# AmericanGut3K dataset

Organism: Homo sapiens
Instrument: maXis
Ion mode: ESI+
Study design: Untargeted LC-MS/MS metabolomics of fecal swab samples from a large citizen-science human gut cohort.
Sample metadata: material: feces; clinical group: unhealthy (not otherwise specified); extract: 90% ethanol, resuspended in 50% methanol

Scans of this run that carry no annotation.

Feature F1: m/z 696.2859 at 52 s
strong (>30%): 477.1747
medium (5-30%): 202.1068 218.0696 220.1192 258.0689 276.0744 277.0780 294.0798 478.1815 479.1748 481.1892 493.1436
weak (<5%): 200.0634

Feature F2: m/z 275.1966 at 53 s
strong (>30%): 275.1990
medium (5-30%): 84.0798 121.0275 130.0888 136.9500 142.1252 161.9885 175.1268 183.0944 187.1421 188.1489 195.1235 202.1094 205.0910 205.1542 218.0491 248.0856 257.1866

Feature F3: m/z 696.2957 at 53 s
strong (>30%): 477.1725 478.1811
medium (5-30%): 128.0009 144.0674 172.9875 236.0857 253.0722 258.0657 276.0775 277.0784 294.0865 346.1403 408.1679 459.1734 479.1736 481.2004 482.2029 493.1549

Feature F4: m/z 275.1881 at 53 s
strong (>30%): 84.0824 86.0958 113.9662 130.0875 142.1207 146.0628 159.0835 169.1334 187.1247 213.1164 229.0388 239.1687 257.1245 257.1790 258.0572 258.1422 261.0912 266.1361

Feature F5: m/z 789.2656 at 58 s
strong (>30%): 527.1577 789.2626
medium (5-30%): 87.0447 172.9920 314.0297 347.0172 347.0941 436.8524 437.0988 497.0836 528.1597 529.1567 606.2086 673.2203 674.2090 697.2823 786.8403 786.9867

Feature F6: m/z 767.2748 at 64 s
strong (>30%): 145.0493 163.0611 325.1136
medium (5-30%): 99.0447 103.0327 146.0558 255.0857 273.0972 289.0881 318.3241 326.1104 380.0254 452.9323 473.1045 487.1624 504.1614 602.0203 652.6104

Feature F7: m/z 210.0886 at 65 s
strong (>30%): 210.0880
medium (5-30%): 110.0602 150.0150 165.1189 192.0768 193.1087
weak (<5%): 99.1040 103.0414 107.0600 136.1095 137.0730 148.1094 150.1053 174.9338 175.1222 178.0883 180.1243 191.0863

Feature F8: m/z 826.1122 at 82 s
strong (>30%): 205.0977 622.0308
medium (5-30%): 134.0776 188.0761 291.0864 309.9509 540.0103 557.0233 558.0225 561.1623 595.9573 610.1541 621.9684 623.0342 630.0350 632.6776 659.1080 741.6810

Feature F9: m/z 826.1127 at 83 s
strong (>30%): 622.0319
medium (5-30%): 188.0708 205.0998 206.1054 212.9158 217.1519 333.0854 365.9935 373.1477 412.1211 415.9714 457.9851 477.9982 509.5434 595.0475 599.2545 620.9766 738.3857

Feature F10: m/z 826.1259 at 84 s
strong (>30%): 622.0300
medium (5-30%): 143.0755 146.0605 188.0684 205.1006 221.0867 243.9449 248.9207 353.0263 405.1144 449.0105 594.0052 623.0279 623.0696 624.0381 657.1564 803.0270 805.9300

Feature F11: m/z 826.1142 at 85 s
strong (>30%): 188.0713 205.0975 622.0298
medium (5-30%): 205.0602 208.9676 313.1319 393.9752 540.0009 621.9354 623.0128 624.0240 698.7067 807.0877
weak (<5%): 209.1031 331.9522 435.4732 435.8553 622.0997

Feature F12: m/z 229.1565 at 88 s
strong (>30%): 86.0972 116.0723 229.1544
medium (5-30%): 97.0957 117.0750 117.9997 118.9410 137.0617 163.9498 164.1946 181.9575 182.0832 183.9534 186.9587 204.9688 211.9962 212.1989 227.1151

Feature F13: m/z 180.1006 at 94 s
strong (>30%): 180.1010
medium (5-30%): 86.0974 106.0703 113.9505 139.0271 139.9628 141.9548 145.9939 150.0945 155.9710 157.0360 157.9767 167.9799
weak (<5%): 162.0770

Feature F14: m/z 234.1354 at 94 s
strong (>30%): 86.0599 234.1357
medium (5-30%): 100.0786 104.0693 120.9367 147.0404 169.1063 191.9445 192.8991 195.0753 198.1184 201.1038 202.9291 203.0322 205.0348 213.0056 216.1242 225.1944

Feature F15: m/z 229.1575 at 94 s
strong (>30%): 86.0981 116.0702 229.1560
medium (5-30%): 84.0801 113.0370 121.0605 132.0438 132.0788 141.1066 142.9661 145.9188 160.9948 165.0484 166.1230 177.0192 186.9544 212.0777 220.0990

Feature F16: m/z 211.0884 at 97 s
strong (>30%): 211.0878
medium (5-30%): 84.0481 136.0899 152.0506 154.0618 168.0702 183.0736 196.0622 206.0762
weak (<5%): 83.0185 144.0243 149.0567 162.1168 167.0593 170.0459 175.1088 176.9211

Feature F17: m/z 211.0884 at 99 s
strong (>30%): 211.0867
medium (5-30%): 106.0765 147.0891 168.0679 179.1109 183.0933 183.1251 196.0671
weak (<5%): 98.0922 107.0732 121.0590 125.9857 137.0584 137.1385 145.9344 164.1075 176.0706 179.0388

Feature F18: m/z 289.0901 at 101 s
strong (>30%): 289.0901
medium (5-30%): 231.0840
weak (<5%): 101.0106 126.0570 127.0090 142.0863 143.1188 146.9964 147.0411 151.0750 159.0782 171.0318 199.0843 204.9774 211.0941 216.0414 239.0217 286.1474

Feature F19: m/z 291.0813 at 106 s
strong (>30%): 289.0899 291.0829
medium (5-30%): 87.0938 100.0407 162.1050 178.0513 181.0335 201.1198 216.1329 231.0422 231.0803 244.0636 249.1821 274.1042 282.7642 289.1333 289.1787 289.2148

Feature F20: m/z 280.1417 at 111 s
strong (>30%): 164.0941 280.1448
medium (5-30%): 110.0624 117.0575 137.1013 165.0939 177.0948 180.1087 182.0837 225.0709
weak (<5%): 83.0610 113.0599 132.0698 144.1144 184.1911 218.0788 220.0821 263.1429

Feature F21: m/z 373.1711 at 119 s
strong (>30%): 373.1706
medium (5-30%): 135.1040 150.0940 169.1163 181.1359 195.1237 207.1122 227.1770 246.1230 248.0665 283.1387 353.1350 353.1911 354.1619 354.2129 355.2008 371.1673 371.2026

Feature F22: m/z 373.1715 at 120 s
strong (>30%): 373.1716
medium (5-30%): 126.0562 157.1073 164.0693 212.0996 214.0971 233.1203 239.1474 240.1442 243.0825 283.1412 284.1429 295.1324 312.1530 353.1104 355.1578 358.1781 371.1978

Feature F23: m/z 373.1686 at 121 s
strong (>30%): 373.1732
medium (5-30%): 95.0876 110.0992 114.0935 119.0491 125.0607 140.0701 146.1030 151.1005 197.0276 201.0611 240.1261 268.0316 273.8058 283.1425 303.6861 362.1700 371.1922

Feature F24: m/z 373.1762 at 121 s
strong (>30%): 283.1418 371.1902
medium (5-30%): 106.0671 133.0649 133.1006 141.0717 146.0587 165.0819 178.0768 212.0342 225.1227 245.1329 257.1464 264.8355 314.1586 315.1037 340.0714 356.1350

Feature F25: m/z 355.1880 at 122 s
strong (>30%): 355.1923
medium (5-30%): 131.0722 148.0412 151.0379 157.0961 171.0655 171.9835 175.1180 207.0536 208.1392 226.9658 237.1272 256.1867 268.0865 291.1448 335.1374 338.1320 353.1885

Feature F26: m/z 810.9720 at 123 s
strong (>30%): 128.0712 138.0558 170.0841 188.0925 608.2336
medium (5-30%): 126.0548 146.0828 168.0647 189.0979 204.0874 218.0676 236.0771 387.1425 405.1519 421.1475 423.1651 599.7211 609.2366

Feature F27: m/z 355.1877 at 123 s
strong (>30%): 355.1909
medium (5-30%): 134.0880 137.0658 144.1041 175.1232 179.0873 189.1032 191.1151 197.1205 204.1356 207.1178 224.0892 237.0850 265.1153 291.1002 309.1862 336.1566 353.1618

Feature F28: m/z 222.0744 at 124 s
strong (>30%): 222.0743
medium (5-30%): 81.0334 86.0992 107.0837 133.1000 150.0936 158.0916 159.0872 161.1094 175.1019 178.1241 189.1285 204.0654 205.2014 206.0858 217.9741
weak (<5%): 165.0506 199.9757

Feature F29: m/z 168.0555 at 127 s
strong (>30%): 168.0543
medium (5-30%): 126.0444 139.0535 146.0407 148.0577
weak (<5%): 117.0406 121.0736 123.0743 123.0940 135.0536 138.0315 140.1065 142.0442 144.0008 144.9620 145.0179 155.0520 159.0352

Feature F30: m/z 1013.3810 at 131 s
strong (>30%): 170.0833 188.0929
medium (5-30%): 138.0556 139.0607 144.0667 168.0662 179.0595 189.0966 200.0565 204.0900 206.1059 218.0668 405.1490 421.1503 423.1575 608.2296 609.2399 911.8084

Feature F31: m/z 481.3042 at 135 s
strong (>30%): 136.0788 164.0722 182.0822
medium (5-30%): 85.0306 100.0798 114.9572 133.0714 138.0591 158.1171 165.0726 307.1645 323.1124 371.2295 382.1907 465.1875 466.1904 479.1451 479.1863

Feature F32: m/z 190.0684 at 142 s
strong (>30%): 144.0449 190.0690
medium (5-30%): 85.0273 114.9714 125.1007 133.0149 133.0379 139.0570 145.0475 161.0665 168.0483 180.1070 183.9555
weak (<5%): 104.0542 150.0963 181.0380

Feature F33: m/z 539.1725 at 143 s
strong (>30%): 539.1752
medium (5-30%): 205.0917 213.1380 222.0789 224.1009 231.1197 239.0876 247.1419 256.1770 275.0773 298.0787 367.1295 404.1644 419.2270 522.1906 536.2208 536.9449 537.2625

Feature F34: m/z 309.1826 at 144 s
strong (>30%): 309.1804
medium (5-30%): 146.0961
weak (<5%): 101.0617 113.0635 118.0858 125.8368 136.0808 163.0438 167.1091 181.1027 207.1079 209.1259 248.1087 255.1050 279.1265 290.0919 290.1474 293.1638

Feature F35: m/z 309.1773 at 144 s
strong (>30%): 309.1780
medium (5-30%): 86.0987 116.0681 209.1285 248.0991 294.1100 307.1656
weak (<5%): 87.0409 157.0854 208.1368 225.7449 235.1384 249.1164 274.1602 291.0934 295.7811 307.1259 307.2244

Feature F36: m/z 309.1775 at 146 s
strong (>30%): 309.1805
medium (5-30%): 93.0213 118.0600 146.0246 209.1308 244.1702 248.1059 292.1566 307.1670
weak (<5%): 82.0655 102.0595 115.1083 174.0912 187.0246 218.0825 238.1645 272.0995 294.1142

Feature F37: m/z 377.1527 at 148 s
strong (>30%): 243.0880
medium (5-30%): 172.0890 198.0671 200.0811 216.0784 244.0923 359.1346

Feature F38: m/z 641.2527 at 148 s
strong (>30%): 371.2273
medium (5-30%): 89.0609 133.0858 156.0121 177.1137 271.0314 372.2312
weak (<5%): 373.2338

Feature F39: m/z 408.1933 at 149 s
strong (>30%): 349.1843 408.1931
medium (5-30%): 350.1864

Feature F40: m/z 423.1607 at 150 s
strong (>30%): 421.1691 423.1619
medium (5-30%): 363.1641

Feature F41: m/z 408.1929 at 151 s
strong (>30%): 349.1834 408.1931
medium (5-30%): 350.1874

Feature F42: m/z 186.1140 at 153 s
strong (>30%): 140.1067 186.1123
medium (5-30%): 81.0723 104.9510 126.0949 173.0651
weak (<5%): 86.0944 113.9653 117.0677 117.9813 120.0795 123.0826 125.1003 132.9663 143.0693 153.9583 161.9699 169.0779

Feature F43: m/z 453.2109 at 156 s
strong (>30%): 451.2156
medium (5-30%): 393.2099 453.2141

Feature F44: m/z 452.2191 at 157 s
strong (>30%): 393.2108 452.2197
medium (5-30%): 394.2140

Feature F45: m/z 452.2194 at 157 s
strong (>30%): 393.2107 452.2196
medium (5-30%): 394.2140

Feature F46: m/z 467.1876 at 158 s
strong (>30%): 465.1949
medium (5-30%): 407.1901 467.1895
weak (<5%): 349.1821

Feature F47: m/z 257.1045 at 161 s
strong (>30%): 138.0348 147.0378 160.0498 182.0587 204.0730 205.0147 222.1895 257.1025
medium (5-30%): 101.0680 110.0784 116.9622 181.0648 203.0004 211.1537 212.1230 229.1339 240.1944 249.0412

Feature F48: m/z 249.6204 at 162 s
strong (>30%): 207.0538 227.1057 233.0694
medium (5-30%): 126.0443 139.0542 145.0179 161.0659 163.0297 174.0685 175.1132 181.0400 183.0792 189.0461 196.0832 197.0913 205.0903 218.1033 248.1022

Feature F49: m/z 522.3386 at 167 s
strong (>30%): 89.0604 133.0867 503.3069 520.3329
medium (5-30%): 177.1134 221.1393 504.3109 505.3106
weak (<5%): 522.3380

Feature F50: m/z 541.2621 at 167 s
strong (>30%): 541.2620
medium (5-30%): 539.2697
weak (<5%): 136.0789 164.0695 182.0822 194.1199 201.0690 241.0996 244.1254 312.1072 313.1207 316.2241 325.1767 366.2355 371.2183 469.5000 481.2616 539.3664

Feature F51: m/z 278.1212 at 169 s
strong (>30%): 278.1201
medium (5-30%): 117.0691 139.0529 146.0623 155.0503 159.0462 161.0660 174.0744 181.0375 183.0779 189.0478 190.0689 205.0899 207.0546 227.1061 251.0851 256.1084 261.1479

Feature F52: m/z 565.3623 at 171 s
strong (>30%): 89.0604 133.0865 547.3326 565.3626
medium (5-30%): 177.1128 221.1394 548.3368 549.3409
weak (<5%): 87.0451

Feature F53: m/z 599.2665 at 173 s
strong (>30%): 599.2682
weak (<5%): 156.0830 189.0465 220.1148 244.1283 251.0790 277.0941 329.1428 370.0839 579.2837 580.2387 583.3013 585.2854 596.2910 596.3960 597.2037 597.3161 597.3593

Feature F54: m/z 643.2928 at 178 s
strong (>30%): 641.2985 643.2929
medium (5-30%): 331.1676 583.2945 641.3672
weak (<5%): 164.0736 231.1445 347.1518 525.3015 585.2786 622.3333 640.2811

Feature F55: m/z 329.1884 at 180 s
strong (>30%): 89.0603 133.0863 144.0785 166.0923
medium (5-30%): 80.0556 122.0654 177.1136 188.1043 210.1206 221.1376 239.1534 283.1755 329.1870
weak (<5%): 87.0442 134.0887 164.0726 183.0869 193.0675

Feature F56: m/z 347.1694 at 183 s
strong (>30%): 347.1687
weak (<5%): 89.0613 111.0811 113.0606 117.0702 121.1016 135.0863 147.0389 154.0800 161.1355 204.0610 227.0797 251.0798 280.0950 292.1389 302.1508 313.1785 318.1659

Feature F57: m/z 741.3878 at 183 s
strong (>30%): 741.3880
weak (<5%): 89.0625 134.0754 189.0577 219.1486 227.0911 269.1473 341.2203 351.1978 407.0598 407.1817 472.6836 525.0904 589.6340 720.4237 736.5139 737.4368 738.4423

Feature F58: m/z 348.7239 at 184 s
strong (>30%): 89.0601 133.0868 177.1131
medium (5-30%): 80.0565 102.0682 124.0813 144.0779 146.0953 155.1010 166.0909 188.1056 199.1276 210.1183 221.1403 243.1556 340.2110
weak (<5%): 134.0892 347.1682

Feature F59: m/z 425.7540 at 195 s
strong (>30%): 89.0605 133.0867 166.0917 177.1133 188.1038 417.2408
medium (5-30%): 144.0785 155.1002 210.1170 221.1393 232.1307 254.1433 276.1601 403.2095 406.2501 415.2610 417.7421
weak (<5%): 175.0964

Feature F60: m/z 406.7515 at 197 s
strong (>30%): 89.0603 133.0866 177.1126
medium (5-30%): 80.0556 87.0456 102.0694 107.0738 124.0812 131.0695 134.0883 146.0956 155.1000 164.1055 168.1095 199.1270 221.1389 243.1475
weak (<5%): 90.0627
